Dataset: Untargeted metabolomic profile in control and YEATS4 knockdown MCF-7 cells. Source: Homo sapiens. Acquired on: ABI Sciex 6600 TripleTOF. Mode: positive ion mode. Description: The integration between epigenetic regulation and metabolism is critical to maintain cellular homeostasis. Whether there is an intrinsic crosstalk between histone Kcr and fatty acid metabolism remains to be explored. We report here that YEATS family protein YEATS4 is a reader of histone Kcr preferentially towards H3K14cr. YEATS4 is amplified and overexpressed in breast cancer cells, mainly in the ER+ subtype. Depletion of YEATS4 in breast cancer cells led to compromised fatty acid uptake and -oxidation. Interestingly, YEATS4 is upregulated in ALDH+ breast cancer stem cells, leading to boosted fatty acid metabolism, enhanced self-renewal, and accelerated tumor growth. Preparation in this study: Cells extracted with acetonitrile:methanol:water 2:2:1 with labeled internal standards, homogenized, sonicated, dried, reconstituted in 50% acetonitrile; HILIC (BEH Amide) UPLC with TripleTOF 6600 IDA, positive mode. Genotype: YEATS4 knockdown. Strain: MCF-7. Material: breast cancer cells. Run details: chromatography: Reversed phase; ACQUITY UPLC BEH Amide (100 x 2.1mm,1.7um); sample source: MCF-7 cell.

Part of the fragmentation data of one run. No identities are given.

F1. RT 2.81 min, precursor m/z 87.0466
43.0201 | 1.000 / 87.0452 | 0.253 / 44.0382 | 0.126 / 46.9219 | 0.126 / 49.9059 | 0.126 / 70.0287 | 0.126 / 41.0566 | 0.108 / 41.9056 | 0.108 / 45.0134 | 0.108 / 47.9264 | 0.108

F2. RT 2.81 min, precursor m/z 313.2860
137.0699 | 1.000 / 57.0700 | 0.500 / 65.0267 | 0.500 / 77.8916 | 0.500 / 84.0659 | 0.500 / 109.0708 | 0.500 / 119.1462 | 0.500 / 120.0791 | 0.500 / 136.0763 | 0.500 / 158.0178 | 0.500

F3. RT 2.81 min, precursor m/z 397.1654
136.0681 | 1.000 / 277.2162 | 0.364 / 195.8580 | 0.243 / 225.2439 | 0.243 / 64.9213 | 0.121 / 113.0622 | 0.121 / 130.0621 | 0.121 / 137.0617 | 0.121 / 141.9332 | 0.121 / 151.1806 | 0.121

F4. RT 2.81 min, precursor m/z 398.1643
136.0648 | 1.000 / 398.1613 | 0.072 / 97.0308 | 0.043 / 137.0699 | 0.043

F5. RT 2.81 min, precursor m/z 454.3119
313.2816 | 1.000 / 133.0652 | 0.445 / 136.0648 | 0.230 / 294.2883 | 0.123 / 57.0721 | 0.074 / 81.0701 | 0.074 / 87.0570 | 0.074 / 265.2646 | 0.074 / 44.0503 | 0.049 / 71.0900 | 0.049

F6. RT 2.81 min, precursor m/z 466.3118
184.0823 | 1.000 / 325.2871 | 0.733 / 85.0299 | 0.194 / 313.2966 | 0.145 / 44.0494 | 0.097 / 104.1118 | 0.097 / 294.3268 | 0.097 / 40.9927 | 0.048 / 48.9358 | 0.048 / 81.0714 | 0.048

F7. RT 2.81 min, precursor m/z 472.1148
184.0804 | 1.000 / 325.2871 | 1.000 / 155.0306 | 0.600 / 243.0510 | 0.600 / 133.0701 | 0.400 / 140.0210 | 0.400 / 142.0371 | 0.400 / 170.0337 | 0.400 / 183.0370 | 0.400 / 228.0600 | 0.400

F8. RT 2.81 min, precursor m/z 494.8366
184.0804 | 1.000 / 104.1104 | 0.185 / 185.0828 | 0.107 / 86.0972 | 0.052

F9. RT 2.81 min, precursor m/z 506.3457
184.0766 | 1.000 / 495.3503 | 0.271 / 365.3123 | 0.148 / 185.0809 | 0.118 / 494.3624 | 0.118 / 44.0512 | 0.089 / 86.0972 | 0.089 / 104.1104 | 0.089 / 62.0626 | 0.059 / 95.0873 | 0.059

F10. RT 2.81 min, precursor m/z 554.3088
104.1104 | 1.000 / 554.3032 | 0.435 / 136.0665 | 0.121 / 496.3705 | 0.121 / 184.0804 | 0.091 / 242.0289 | 0.091 / 518.3412 | 0.091 / 51.9792 | 0.061 / 240.1152 | 0.061 / 260.0398 | 0.061

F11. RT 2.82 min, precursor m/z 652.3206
652.3154 | 1.000 / 234.1617 | 0.443 / 340.0456 | 0.443 / 104.1089 | 0.266 / 554.3032 | 0.266 / 49.9318 | 0.089 / 72.9061 | 0.089 / 77.0604 | 0.089 / 80.9436 | 0.089 / 85.0208 | 0.089

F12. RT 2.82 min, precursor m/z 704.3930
704.3922 | 1.000 / 184.0766 | 0.830 / 392.1076 | 0.200 / 652.3262 | 0.160 / 185.0828 | 0.120 / 104.1089 | 0.080 / 50.0212 | 0.040 / 86.1024 | 0.040 / 120.0992 | 0.040 / 189.8548 | 0.040

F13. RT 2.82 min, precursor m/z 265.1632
120.0852 | 1.000 / 136.0664 | 0.808 / 223.9884 | 0.218 / 196.9766 | 0.126 / 56.0521 | 0.063 / 103.0590 | 0.063 / 114.0595 | 0.063 / 119.0403 | 0.063 / 122.0739 | 0.063

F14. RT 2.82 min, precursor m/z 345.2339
210.1913 | 1.000 / 136.0680 | 0.375 / 282.2012 | 0.375 / 300.2122 | 0.375 / 328.2058 | 0.375 / 44.0447 | 0.250 / 56.0510 | 0.250 / 120.0867 | 0.250 / 247.1232 | 0.250 / 291.1958 | 0.250

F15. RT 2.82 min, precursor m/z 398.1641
136.0647 | 1.000 / 398.1666 | 0.069

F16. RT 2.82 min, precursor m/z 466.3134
184.0803 | 1.000 / 325.2869 | 0.370 / 85.0285 | 0.092 / 86.1036 | 0.092 / 104.1074 | 0.092 / 136.0680 | 0.092 / 294.3266 | 0.092 / 44.0503 | 0.046 / 67.0595 | 0.046 / 93.0712 | 0.046

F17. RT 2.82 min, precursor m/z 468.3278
184.0803 | 1.000

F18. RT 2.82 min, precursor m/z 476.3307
184.0822 | 1.000 / 476.3280 | 0.828 / 86.0971 | 0.296 / 417.2660 | 0.222 / 433.2572 | 0.222 / 221.0869 | 0.148 / 313.2765 | 0.148 / 335.2730 | 0.148 / 91.0083 | 0.074 / 95.0845 | 0.074

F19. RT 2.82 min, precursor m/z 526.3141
385.2913 | 1.000 / 184.0803 | 0.623 / 104.1089 | 0.247 / 186.0840 | 0.171 / 105.1107 | 0.108 / 185.0865 | 0.108 / 508.3966 | 0.108 / 44.0521 | 0.081 / 86.0997 | 0.081 / 93.0712 | 0.081

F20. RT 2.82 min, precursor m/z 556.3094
104.1089 | 1.000 / 415.3448 | 0.305 / 385.2747 | 0.244 / 44.0493 | 0.183 / 526.3965 | 0.183 / 184.0841 | 0.122 / 295.2677 | 0.122 / 508.3934 | 0.122 / 62.0637 | 0.061 / 87.1028 | 0.061

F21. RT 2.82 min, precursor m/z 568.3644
568.3571 | 1.000 / 184.0822 | 0.903 / 104.1089 | 0.861 / 550.3494 | 0.163 / 86.0958 | 0.082 / 136.0647 | 0.082 / 258.1123 | 0.082 / 415.3333 | 0.082 / 491.2765 | 0.082 / 60.0813 | 0.041

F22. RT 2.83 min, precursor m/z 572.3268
262.0628 | 1.000 / 572.3242 | 0.498 / 104.1089 | 0.396 / 136.0631 | 0.170 / 568.3571 | 0.163 / 184.0784 | 0.113 / 86.0984 | 0.056 / 550.3362 | 0.056

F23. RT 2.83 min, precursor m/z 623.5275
623.5228 | 1.000 / 572.3141 | 0.569 / 262.0628 | 0.427 / 339.2993 | 0.427 / 136.0664 | 0.285 / 55.9406 | 0.142 / 81.0688 | 0.142 / 95.1242 | 0.142 / 104.1175 | 0.142 / 105.0733 | 0.142

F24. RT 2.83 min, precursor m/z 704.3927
704.3991 | 1.000 / 184.0803 | 0.697 / 392.1129 | 0.203 / 104.1103 | 0.081 / 623.5228 | 0.081 / 72.0446 | 0.041 / 185.0731 | 0.041 / 208.8933 | 0.041 / 242.8252 | 0.041 / 261.0355 | 0.041

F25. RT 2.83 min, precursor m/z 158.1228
130.0700 | 1.000 / 70.0687 | 0.400 / 103.0561 | 0.400 / 74.9299 | 0.200 / 102.0996 | 0.200 / 114.0730 | 0.200 / 115.0297 | 0.200 / 151.1010 | 0.200 / 40.9792 | 0.171 / 42.9897 | 0.171

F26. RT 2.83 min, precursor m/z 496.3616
184.0803 | 1.000 / 104.1103 | 0.647 / 496.3608 | 0.517 / 478.3514 | 0.106

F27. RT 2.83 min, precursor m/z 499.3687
496.3639 | 1.000 / 184.0822 | 0.644 / 104.1103 | 0.316 / 478.3545 | 0.146 / 499.3680 | 0.040

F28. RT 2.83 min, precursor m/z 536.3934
104.1089 | 1.000 / 184.0765 | 0.815 / 536.3940 | 0.750 / 281.0668 | 0.160 / 518.3792 | 0.140 / 415.0555 | 0.137 / 361.2860 | 0.107 / 503.1248 | 0.089 / 147.0686 | 0.050 / 326.9848 | 0.050

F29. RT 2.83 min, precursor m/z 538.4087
184.0822 | 1.000 / 104.1089 | 0.739 / 536.3973 | 0.535 / 147.0720 | 0.130 / 520.3938 | 0.130 / 86.0984 | 0.078 / 258.1259 | 0.078 / 281.0668 | 0.078 / 283.0636 | 0.078 / 518.3920 | 0.078

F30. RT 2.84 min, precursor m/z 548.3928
548.3861 | 1.000 / 184.0841 | 0.847 / 104.1117 | 0.699 / 530.3862 | 0.156 / 538.4074 | 0.141 / 125.0026 | 0.047 / 258.1214 | 0.047 / 365.3255 | 0.047 / 505.2549 | 0.047 / 520.4002 | 0.047

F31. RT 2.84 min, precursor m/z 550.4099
550.4087 | 1.000 / 184.0822 | 0.650 / 104.1103 | 0.644 / 532.3980 | 0.123 / 258.1169 | 0.039 / 86.0971 | 0.031 / 548.3861 | 0.031

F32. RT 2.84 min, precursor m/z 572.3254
262.0582 | 1.000 / 550.4021 | 0.780 / 184.0822 | 0.266 / 104.1103 | 0.228 / 532.3980 | 0.182 / 136.0647 | 0.109 / 311.2723 | 0.109 / 182.0912 | 0.073 / 362.1012 | 0.073

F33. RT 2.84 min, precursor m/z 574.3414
574.3398 | 1.000 / 262.0605 | 0.718 / 104.1103 | 0.185 / 572.3309 | 0.112 / 264.0687 | 0.053 / 313.2914 | 0.053 / 516.3334 | 0.053 / 86.1036 | 0.035 / 182.0893 | 0.035 / 184.9776 | 0.035

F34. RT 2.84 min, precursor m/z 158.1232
130.0685 | 1.000 / 74.9335 | 0.500 / 43.0533 | 0.250 / 44.0568 | 0.250 / 45.0323 | 0.250 / 46.0728 | 0.250 / 53.0362 | 0.250 / 77.0430 | 0.250 / 86.0971 | 0.250 / 99.0428 | 0.250

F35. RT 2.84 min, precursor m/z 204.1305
86.0984 | 1.000 / 44.0503 | 0.087 / 69.0711 | 0.047 / 45.0342 | 0.040

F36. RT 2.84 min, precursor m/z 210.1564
86.0997 | 1.000 / 70.0675 | 0.229 / 74.9359 | 0.229 / 44.0503 | 0.152 / 81.0726 | 0.152 / 115.9616 | 0.152 / 119.0893 | 0.152 / 41.0350 | 0.076 / 43.0385 | 0.076 / 52.9728 | 0.076

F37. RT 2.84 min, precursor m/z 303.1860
182.1633 | 1.000 / 240.1521 | 0.726 / 258.1620 | 0.567 / 97.0127 | 0.240 / 286.1458 | 0.240 / 303.1854 | 0.180 / 76.0214 | 0.120 / 79.0544 | 0.120 / 80.0534 | 0.120 / 121.1023 | 0.120

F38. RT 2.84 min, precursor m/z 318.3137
282.2933 | 1.000 / 95.0872 | 0.366 / 86.0984 | 0.293 / 188.0774 | 0.219 / 264.2811 | 0.219 / 300.3096 | 0.219 / 70.0663 | 0.146 / 81.0739 | 0.146 / 87.0281 | 0.146 / 130.0668 | 0.146

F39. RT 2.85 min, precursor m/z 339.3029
282.2886 | 1.000 / 57.0742 | 0.500 / 69.0711 | 0.500 / 95.0900 | 0.500 / 109.1060 | 0.500 / 121.1084 | 0.500 / 181.1329 | 0.500 / 55.0570 | 0.250 / 67.0503 | 0.250 / 71.0840 | 0.250

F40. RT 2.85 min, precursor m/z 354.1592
130.0668 | 1.000 / 225.0941 | 0.937 / 152.0735 | 0.495 / 150.0646 | 0.396 / 249.1200 | 0.396 / 159.0937 | 0.297 / 163.0999 | 0.297 / 267.1263 | 0.297 / 275.1328 | 0.297 / 281.1469 | 0.297

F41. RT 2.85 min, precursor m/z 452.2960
311.2699 | 1.000

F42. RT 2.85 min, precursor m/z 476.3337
311.2723 | 1.000 / 476.3342 | 0.740 / 74.9603 | 0.182 / 86.0971 | 0.182 / 335.2730 | 0.182 / 46.9016 | 0.091 / 83.0843 | 0.091 / 85.8665 | 0.091 / 87.8797 | 0.091 / 133.0797 | 0.091

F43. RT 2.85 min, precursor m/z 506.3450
365.3202 | 1.000 / 44.0484 | 0.305 / 104.1103 | 0.305 / 184.0879 | 0.305 / 476.3189 | 0.305 / 62.0604 | 0.153 / 85.1076 | 0.153 / 100.0510 | 0.153 / 101.8953 | 0.153 / 107.0925 | 0.153

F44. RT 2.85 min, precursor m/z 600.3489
600.3530 | 1.000 / 262.0583 | 0.384 / 86.0997 | 0.122 / 104.1117 | 0.122 / 362.0959 | 0.091 / 582.3431 | 0.091 / 344.0976 | 0.061 / 477.2456 | 0.061 / 71.0745 | 0.030 / 123.0556 | 0.030

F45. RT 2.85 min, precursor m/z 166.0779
149.0523 | 1.000 / 166.0802 | 0.616 / 124.0538 | 0.583 / 107.0285 | 0.147 / 94.0417 | 0.118 / 96.0572 | 0.118 / 120.0868 | 0.118 / 55.0299 | 0.088 / 69.0443 | 0.088 / 42.0376 | 0.059

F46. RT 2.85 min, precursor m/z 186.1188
86.0971 | 1.000 / 106.0653 | 0.500 / 107.0256 | 0.500 / 149.0506 | 0.500 / 41.0044 | 0.250 / 47.9945 | 0.250 / 57.0222 | 0.250 / 61.9751 | 0.250 / 67.0296 | 0.250 / 69.0700 | 0.250

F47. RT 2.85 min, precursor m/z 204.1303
86.0997 | 1.000 / 69.0711 | 0.095 / 45.0342 | 0.080 / 44.0503 | 0.060

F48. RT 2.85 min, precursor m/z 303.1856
240.1521 | 1.000 / 182.1614 | 0.814 / 86.0997 | 0.508 / 223.1290 | 0.338 / 97.0113 | 0.308 / 258.1575 | 0.285 / 163.1142 | 0.195 / 81.0739 | 0.156 / 121.1007 | 0.156 / 257.1762 | 0.156

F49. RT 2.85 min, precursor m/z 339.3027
69.0711 | 1.000 / 83.0894 | 1.000 / 95.0900 | 1.000 / 135.1238 | 1.000 / 182.1576 | 1.000 / 119.0893 | 0.667 / 121.1069 | 0.667 / 240.1586 | 0.667 / 258.1598 | 0.667 / 55.0580 | 0.333

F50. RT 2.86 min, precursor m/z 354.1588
152.0752 | 1.000 / 281.1399 | 0.977 / 225.0941 | 0.464 / 150.0612 | 0.426 / 130.0685 | 0.382 / 275.1258 | 0.365 / 249.1156 | 0.321 / 263.1241 | 0.321 / 292.1559 | 0.321 / 134.0607 | 0.257

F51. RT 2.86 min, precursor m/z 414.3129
130.0540 | 1.000 / 147.0806 | 0.994 / 136.0664 | 0.323 / 211.2133 | 0.258 / 84.0491 | 0.194 / 101.0741 | 0.194 / 187.0784 | 0.194 / 85.0311 | 0.129 / 102.0542 | 0.129 / 152.0770 | 0.129

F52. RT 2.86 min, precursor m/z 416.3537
85.0298 | 1.000 / 416.3565 | 0.817 / 129.0639 | 0.315 / 136.0664 | 0.315 / 60.0803 | 0.210 / 101.0642 | 0.210 / 130.0540 | 0.210 / 144.1063 | 0.210 / 145.0543 | 0.210 / 147.0823 | 0.210

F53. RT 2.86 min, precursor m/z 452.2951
311.2723 | 1.000 / 280.2710 | 0.067 / 149.1381 | 0.065 / 95.0872 | 0.041 / 121.1023 | 0.041

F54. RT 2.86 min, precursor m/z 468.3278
184.0803 | 1.000 / 104.1103 | 0.207 / 468.3228 | 0.064

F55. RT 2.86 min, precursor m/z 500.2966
184.0803 | 1.000 / 104.1089 | 0.414 / 359.2694 | 0.368 / 468.3198 | 0.258 / 450.3182 | 0.102 / 44.0512 | 0.076 / 125.0058 | 0.076 / 55.0549 | 0.051 / 67.0561 | 0.051 / 86.1049 | 0.051

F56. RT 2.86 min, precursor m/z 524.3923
524.3897 | 1.000 / 184.0803 | 0.959 / 104.1089 | 0.760 / 506.3738 | 0.138 / 105.1122 | 0.059 / 185.0827 | 0.050

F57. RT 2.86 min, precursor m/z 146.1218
87.0479 | 1.000 / 43.0211 | 0.207 / 119.0711 | 0.156 / 60.0836 | 0.104 / 65.0256 | 0.052 / 86.0633 | 0.052 / 91.0554 | 0.052 / 117.0615 | 0.052 / 118.0718 | 0.052 / 129.0289 | 0.052

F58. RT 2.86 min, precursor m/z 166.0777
149.0508 | 1.000 / 124.0540 | 0.637 / 166.0786 | 0.300 / 107.0258 | 0.240 / 96.0574 | 0.198 / 69.0479 | 0.080 / 94.0433 | 0.080 / 120.0823 | 0.080 / 121.0545 | 0.080 / 103.0535 | 0.064

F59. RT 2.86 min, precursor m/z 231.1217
149.0474 | 1.000 / 132.0799 | 0.733 / 74.9324 | 0.367 / 118.0657 | 0.367 / 130.0735 | 0.367 / 159.0992 | 0.367 / 166.0786 | 0.367 / 167.0762 | 0.367 / 168.0860 | 0.367 / 76.9273 | 0.183

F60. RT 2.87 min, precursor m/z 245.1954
86.0985 | 1.000 / 113.0369 | 0.451 / 44.0531 | 0.094 / 85.0287 | 0.094 / 114.0402 | 0.094 / 53.0383 | 0.047 / 61.0263 | 0.047 / 70.0335 | 0.047 / 73.0322 | 0.047 / 96.0105 | 0.047

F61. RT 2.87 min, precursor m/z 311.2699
136.0649 | 1.000 / 57.0711 | 0.750 / 223.9804 | 0.750 / 81.0727 | 0.500 / 110.0639 | 0.500 / 149.1057 | 0.500 / 59.0661 | 0.250 / 69.0724 | 0.250 / 69.8901 | 0.250 / 83.0344 | 0.250

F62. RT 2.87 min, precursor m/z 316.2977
85.0287 | 1.000 / 280.2785 | 0.776 / 256.1004 | 0.352 / 44.0503 | 0.235 / 55.0592 | 0.235 / 60.0814 | 0.235 / 67.0562 | 0.235 / 81.0715 | 0.235 / 107.0868 | 0.235 / 109.1032 | 0.235

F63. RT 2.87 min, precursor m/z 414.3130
147.0774 | 1.000 / 130.0526 | 0.908 / 136.0682 | 0.281 / 187.0768 | 0.185 / 211.2095 | 0.185 / 84.0466 | 0.148 / 85.0300 | 0.148 / 102.0572 | 0.148 / 170.0467 | 0.148 / 60.0858 | 0.111

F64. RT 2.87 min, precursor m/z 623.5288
623.5273 | 1.000 / 337.2863 | 0.097 / 81.0727 | 0.073 / 239.2473 | 0.073 / 105.0720 | 0.048 / 117.0767 | 0.048 / 161.1425 | 0.048 / 184.0787 | 0.048 / 201.1667 | 0.048 / 293.2383 | 0.048

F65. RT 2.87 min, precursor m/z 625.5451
625.5468 | 1.000 / 339.2947 | 0.194 / 623.5414 | 0.194 / 361.1050 | 0.155 / 91.0594 | 0.116 / 239.2473 | 0.116 / 81.0715 | 0.078 / 86.0999 | 0.078 / 109.1017 | 0.078 / 213.1748 | 0.078

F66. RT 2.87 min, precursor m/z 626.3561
626.3591 | 1.000 / 362.0965 | 0.299 / 266.1078 | 0.145 / 339.2947 | 0.145 / 239.2538 | 0.097 / 265.1092 | 0.097 / 325.2697 | 0.097 / 344.0981 | 0.097 / 556.7848 | 0.097 / 60.0509 | 0.048

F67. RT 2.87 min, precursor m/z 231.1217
159.0992 | 1.000 / 75.9909 | 0.333 / 130.0767 | 0.333 / 132.0879 | 0.333 / 141.0140 | 0.333 / 142.0757 | 0.333 / 168.0896 | 0.333 / 223.9236 | 0.333 / 225.9978 | 0.333 / 63.0207 | 0.286

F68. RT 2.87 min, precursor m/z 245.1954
86.0999 | 1.000 / 113.0384 | 0.238 / 44.0513 | 0.062 / 142.0355 | 0.062 / 69.0712 | 0.046

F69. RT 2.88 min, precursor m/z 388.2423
210.1896 | 1.000 / 268.1774 | 0.385 / 129.0593 | 0.213 / 251.1586 | 0.180 / 86.0985 | 0.165 / 111.0510 | 0.165 / 71.0889 | 0.099 / 101.0630 | 0.099 / 285.2269 | 0.099 / 296.1769 | 0.099

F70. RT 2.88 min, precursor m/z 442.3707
442.3766 | 1.000 / 85.0300 | 0.611 / 145.0528 | 0.199 / 103.0406 | 0.133 / 111.1221 | 0.133 / 129.0577 | 0.133 / 60.0782 | 0.066 / 80.9551 | 0.066 / 101.0192 | 0.066 / 162.0161 | 0.066

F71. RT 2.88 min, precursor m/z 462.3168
341.0288 | 1.000 / 442.3707 | 0.656 / 44.0494 | 0.492 / 147.0638 | 0.328 / 429.1140 | 0.328 / 73.0526 | 0.164 / 99.8572 | 0.164 / 134.0414 | 0.164 / 136.0617 | 0.164 / 155.0220 | 0.164

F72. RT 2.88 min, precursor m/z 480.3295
339.3051 | 1.000 / 44.0503 | 0.306 / 62.0616 | 0.066 / 308.3095 | 0.064

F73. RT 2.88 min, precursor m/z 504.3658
339.3077 | 1.000 / 461.2761 | 0.214 / 504.3684 | 0.135 / 308.3070 | 0.073

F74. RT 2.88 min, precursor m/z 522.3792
184.0806 | 1.000 / 522.3779 | 0.881 / 104.1105 | 0.748 / 504.3653 | 0.125

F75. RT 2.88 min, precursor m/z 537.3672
522.3811 | 1.000 / 184.0806 | 0.619 / 104.1105 | 0.344 / 504.3621 | 0.127

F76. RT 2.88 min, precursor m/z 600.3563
600.3504 | 1.000 / 262.0564 | 0.318 / 362.0911 | 0.298 / 184.0787 | 0.148 / 104.1148 | 0.089 / 344.0825 | 0.089 / 201.1707 | 0.059 / 266.1032 | 0.059 / 282.0624 | 0.059 / 313.2795 | 0.059

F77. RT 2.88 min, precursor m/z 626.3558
626.3485 | 1.000 / 600.3642 | 0.953 / 362.1018 | 0.663 / 344.0955 | 0.265 / 624.4788 | 0.265 / 41.0305 | 0.133 / 71.0746 | 0.133 / 86.1025 | 0.133 / 96.0808 | 0.133 / 109.1032 | 0.133

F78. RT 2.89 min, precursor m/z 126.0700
95.0312 | 1.000 / 109.0460 | 1.000 / 81.0487 | 0.500 / 126.0673 | 0.500 / 42.0349 | 0.250 / 50.0590 | 0.250 / 54.0378 | 0.250 / 79.0407 | 0.250 / 82.0284 | 0.250 / 108.0605 | 0.250

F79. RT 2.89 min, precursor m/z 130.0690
77.0395 | 1.000 / 130.0686 | 0.819 / 103.0549 | 0.523 / 56.0501 | 0.174 / 70.0699 | 0.174 / 128.0506 | 0.174 / 51.0231 | 0.116 / 83.0601 | 0.116 / 44.0354 | 0.058 / 53.0445 | 0.058

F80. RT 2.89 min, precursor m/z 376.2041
86.0972 | 1.000 / 104.0560 | 0.095 / 203.1449 | 0.095 / 70.0664 | 0.076 / 146.0718 | 0.076 / 69.0712 | 0.057 / 174.0597 | 0.057

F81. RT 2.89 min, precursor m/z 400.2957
133.0637 | 1.000 / 173.0618 | 0.255 / 211.2218 | 0.191 / 57.0721 | 0.127 / 87.0571 | 0.127 / 116.0389 | 0.127 / 190.0874 | 0.127 / 71.0877 | 0.064 / 75.0468 | 0.064 / 81.0702 | 0.064

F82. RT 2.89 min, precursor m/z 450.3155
450.3219 | 1.000 / 136.0666 | 0.452 / 86.0985 | 0.339 / 87.0571 | 0.226 / 44.0522 | 0.113 / 57.0700 | 0.113 / 60.0422 | 0.113 / 125.0044 | 0.113 / 133.0637 | 0.113 / 139.1328 | 0.113

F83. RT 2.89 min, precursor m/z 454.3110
313.2844 | 1.000 / 44.0513 | 0.081 / 184.0825 | 0.081 / 57.0700 | 0.054 / 136.0666 | 0.054

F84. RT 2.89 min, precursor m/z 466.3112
184.0806 | 1.000 / 325.2874 | 0.486 / 313.2844 | 0.179 / 104.1148 | 0.090 / 466.3093 | 0.090 / 44.0541 | 0.045 / 59.9138 | 0.045 / 67.0309 | 0.045 / 80.9450 | 0.045 / 81.0727 | 0.045

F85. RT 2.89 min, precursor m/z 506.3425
325.2798 | 1.000 / 365.3153 | 1.000 / 184.0787 | 0.750 / 44.0513 | 0.500 / 86.0946 | 0.500 / 288.1490 | 0.500 / 308.3120 | 0.500 / 447.2108 | 0.500 / 463.2946 | 0.500 / 81.9635 | 0.250

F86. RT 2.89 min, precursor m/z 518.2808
457.2133 | 1.000 / 104.1090 | 0.998 / 459.2681 | 0.775 / 184.0806 | 0.234 / 220.8053 | 0.156 / 365.3207 | 0.156 / 475.2436 | 0.156 / 44.0317 | 0.078 / 83.0895 | 0.078 / 86.0998 | 0.078

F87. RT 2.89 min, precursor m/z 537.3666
184.0768 | 1.000 / 416.0589 | 0.207 / 281.0578 | 0.133 / 282.0671 | 0.133 / 396.3829 | 0.100 / 459.2560 | 0.100 / 104.1119 | 0.067 / 222.0998 | 0.067 / 282.2914 | 0.067 / 300.0739 | 0.067

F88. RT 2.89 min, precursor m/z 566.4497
566.4532 | 1.000 / 548.4331 | 0.224 / 184.0806 | 0.075 / 228.1706 | 0.075 / 322.2554 | 0.075 / 435.3608 | 0.075 / 537.3718 | 0.075 / 104.1004 | 0.037 / 112.9517 | 0.037 / 125.0060 | 0.037

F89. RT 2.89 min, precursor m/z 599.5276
313.2869 | 1.000 / 361.1023 | 0.806 / 599.5243 | 0.775 / 566.4498 | 0.701 / 362.1018 | 0.349 / 203.1849 | 0.233 / 245.2361 | 0.233 / 265.1069 | 0.233 / 269.2325 | 0.233 / 284.0035 | 0.233

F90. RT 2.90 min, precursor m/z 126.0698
109.0460 | 1.000 / 81.0474 | 0.400 / 95.0298 | 0.400 / 56.0511 | 0.200 / 66.0359 | 0.200 / 67.0309 | 0.200 / 68.0182 | 0.200 / 69.0444 | 0.200 / 80.0372 | 0.200 / 82.0296 | 0.200

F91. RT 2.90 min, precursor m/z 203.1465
130.0703 | 1.000 / 132.0459 | 0.857 / 44.0503 | 0.514 / 86.1025 | 0.343 / 157.0848 | 0.343 / 185.0811 | 0.343 / 68.0275 | 0.171 / 101.0319 | 0.171 / 125.0248 | 0.171 / 172.8400 | 0.171

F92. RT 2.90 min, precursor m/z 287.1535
86.0972 | 1.000 / 43.0073 | 0.279 / 104.0588 | 0.279 / 61.0098 | 0.140 / 118.1589 | 0.140 / 146.0718 | 0.140 / 174.1005 | 0.140 / 184.1721 | 0.140 / 193.9452 | 0.140 / 214.0560 | 0.140

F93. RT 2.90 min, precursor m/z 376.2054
86.0985 | 1.000 / 104.0545 | 0.138 / 203.1449 | 0.106 / 146.0650 | 0.082 / 61.0120 | 0.045

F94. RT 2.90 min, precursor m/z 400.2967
133.0653 | 1.000 / 87.0571 | 0.212 / 86.1012 | 0.126 / 211.2198 | 0.101 / 240.2418 | 0.101 / 268.2373 | 0.101 / 104.0560 | 0.076 / 173.0636 | 0.076 / 88.0433 | 0.050 / 98.0649 | 0.050

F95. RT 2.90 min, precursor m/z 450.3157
136.0666 | 1.000 / 133.0637 | 0.600 / 42.9639 | 0.400 / 86.0998 | 0.400 / 87.0557 | 0.400 / 173.0618 | 0.400 / 391.2457 | 0.400 / 71.0853 | 0.200 / 73.0190 | 0.200 / 113.0847 | 0.200

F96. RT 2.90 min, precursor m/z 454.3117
313.2820 | 1.000 / 44.0513 | 0.130 / 62.0605 | 0.055 / 184.0806 | 0.055 / 257.2623 | 0.055 / 282.2914 | 0.055

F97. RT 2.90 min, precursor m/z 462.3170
341.0262 | 1.000 / 313.2894 | 0.800 / 44.0541 | 0.600 / 184.0749 | 0.400 / 239.2408 | 0.400 / 429.1111 | 0.400 / 62.0649 | 0.200 / 67.0826 | 0.200 / 80.9526 | 0.200 / 86.9103 | 0.200

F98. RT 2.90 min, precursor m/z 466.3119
184.0806 | 1.000 / 325.2849 | 0.740 / 104.1176 | 0.079 / 223.1441 | 0.079

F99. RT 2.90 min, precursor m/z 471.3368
471.3393 | 1.000 / 184.0787 | 0.942 / 186.0862 | 0.675 / 104.1076 | 0.540 / 106.1132 | 0.270 / 183.0315 | 0.270 / 185.0907 | 0.270 / 187.0806 | 0.270 / 453.3271 | 0.270 / 43.0699 | 0.135

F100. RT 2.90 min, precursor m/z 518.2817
457.2224 | 1.000 / 459.2651 | 0.974 / 184.0768 | 0.527 / 104.1090 | 0.508 / 475.2436 | 0.218 / 86.0933 | 0.146 / 136.0617 | 0.146 / 44.0541 | 0.073 / 65.0143 | 0.073 / 89.0603 | 0.073

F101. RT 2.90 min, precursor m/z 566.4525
566.4465 | 1.000 / 548.4430 | 0.141 / 104.1191 | 0.051 / 209.1721 | 0.051 / 266.1170 | 0.051 / 310.1184 | 0.051 / 340.2740 | 0.051 / 435.3490 | 0.051 / 457.2133 | 0.051 / 459.2651 | 0.051

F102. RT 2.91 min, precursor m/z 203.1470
132.0506 | 1.000 / 130.0653 | 0.600 / 86.0998 | 0.400 / 157.0882 | 0.400 / 77.0406 | 0.200 / 77.9127 | 0.200 / 100.9781 | 0.200 / 164.1804 | 0.200 / 42.0076 | 0.171 / 78.0343 | 0.171

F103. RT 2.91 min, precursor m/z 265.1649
136.0664 | 1.000 / 72.0804 | 0.456 / 223.9865 | 0.292 / 120.0837 | 0.234 / 196.9668 | 0.234 / 55.0549 | 0.117 / 166.0966 | 0.117 / 178.0800 | 0.117 / 238.0096 | 0.117 / 251.9854 | 0.117

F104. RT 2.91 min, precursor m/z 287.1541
86.0958 | 1.000 / 97.9744 | 0.169 / 104.0587 | 0.169 / 146.0717 | 0.169 / 270.1046 | 0.169 / 69.0712 | 0.085 / 72.0816 | 0.085 / 111.9412 | 0.085 / 133.1479 | 0.085 / 158.8899 | 0.085

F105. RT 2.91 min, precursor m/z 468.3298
184.0804 | 1.000 / 104.1103 | 0.712 / 468.3291 | 0.259 / 450.3154 | 0.081 / 86.0984 | 0.045

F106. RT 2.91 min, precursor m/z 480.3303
339.3021 | 1.000 / 44.0503 | 0.637 / 184.0823 | 0.137 / 468.3322 | 0.128 / 62.0615 | 0.118 / 308.3067 | 0.066 / 104.1103 | 0.065

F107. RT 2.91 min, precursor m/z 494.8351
184.0804 | 1.000 / 104.1103 | 0.868 / 339.2995 | 0.248 / 105.1122 | 0.109 / 86.0971 | 0.105 / 185.0828 | 0.103 / 477.3379 | 0.081 / 476.3313 | 0.067 / 125.0027 | 0.067

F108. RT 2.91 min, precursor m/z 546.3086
262.0629 | 1.000 / 104.1118 | 0.473 / 367.3377 | 0.379 / 508.3778 | 0.379 / 184.0880 | 0.284 / 86.1024 | 0.189 / 285.2622 | 0.189 / 490.3365 | 0.189 / 528.2783 | 0.189 / 67.8792 | 0.095

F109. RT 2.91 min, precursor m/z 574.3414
574.3401 | 1.000 / 262.0561 | 0.470 / 104.1075 | 0.184 / 313.2891 | 0.061 / 86.0998 | 0.049 / 182.0875 | 0.049 / 546.3118 | 0.037 / 71.0758 | 0.024 / 184.0785 | 0.024 / 184.9738 | 0.024

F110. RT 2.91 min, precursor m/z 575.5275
575.5263 | 1.000 / 262.0606 | 0.539 / 121.1039 | 0.128 / 109.1045 | 0.102 / 263.0695 | 0.102 / 81.0726 | 0.077 / 97.1069 | 0.077 / 237.2276 | 0.077 / 557.3281 | 0.077 / 83.0856 | 0.051

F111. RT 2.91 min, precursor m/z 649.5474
649.5436 | 1.000 / 575.5297 | 0.586 / 575.3510 | 0.279 / 265.2577 | 0.209 / 552.7326 | 0.140 / 81.0752 | 0.070 / 99.9667 | 0.070 / 133.1008 | 0.070 / 177.1641 | 0.070 / 185.1325 | 0.070

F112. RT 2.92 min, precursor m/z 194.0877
91.0580 | 1.000 / 76.0398 | 0.070

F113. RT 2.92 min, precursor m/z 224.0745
91.0607 | 1.000 / 113.0383 | 0.600 / 73.0309 | 0.400 / 80.0547 | 0.400 / 84.0491 | 0.400 / 96.0118 | 0.400 / 108.0473 | 0.400 / 110.0298 | 0.400 / 112.0409 | 0.400 / 149.0421 | 0.400

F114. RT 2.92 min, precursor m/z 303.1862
182.1615 | 1.000 / 240.1522 | 1.000 / 135.1222 | 0.667 / 223.1186 | 0.667 / 262.0060 | 0.667 / 67.0584 | 0.333 / 71.0497 | 0.333 / 81.0385 | 0.333 / 82.0652 | 0.333 / 86.0111 | 0.333

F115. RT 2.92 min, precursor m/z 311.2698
136.0664 | 1.000 / 149.0987 | 0.750 / 57.0742 | 0.500 / 83.0856 | 0.500 / 223.9801 | 0.500 / 41.0287 | 0.250 / 66.9721 | 0.250 / 69.0723 | 0.250 / 95.0859 | 0.250 / 99.9414 | 0.250

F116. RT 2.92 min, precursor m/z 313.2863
95.0914 | 1.000 / 85.1050 | 0.667 / 71.0852 | 0.333 / 91.0513 | 0.333 / 134.0640 | 0.333 / 136.0304 | 0.333 / 137.0683 | 0.333 / 149.0232 | 0.333 / 250.0438 | 0.333 / 296.1354 | 0.333

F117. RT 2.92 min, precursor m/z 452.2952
311.2675 | 1.000 / 237.2341 | 0.048 / 83.0881 | 0.048

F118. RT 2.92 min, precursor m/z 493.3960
184.0785 | 1.000 / 311.2675 | 0.197 / 136.0632 | 0.067 / 86.0971 | 0.054 / 104.1103 | 0.054
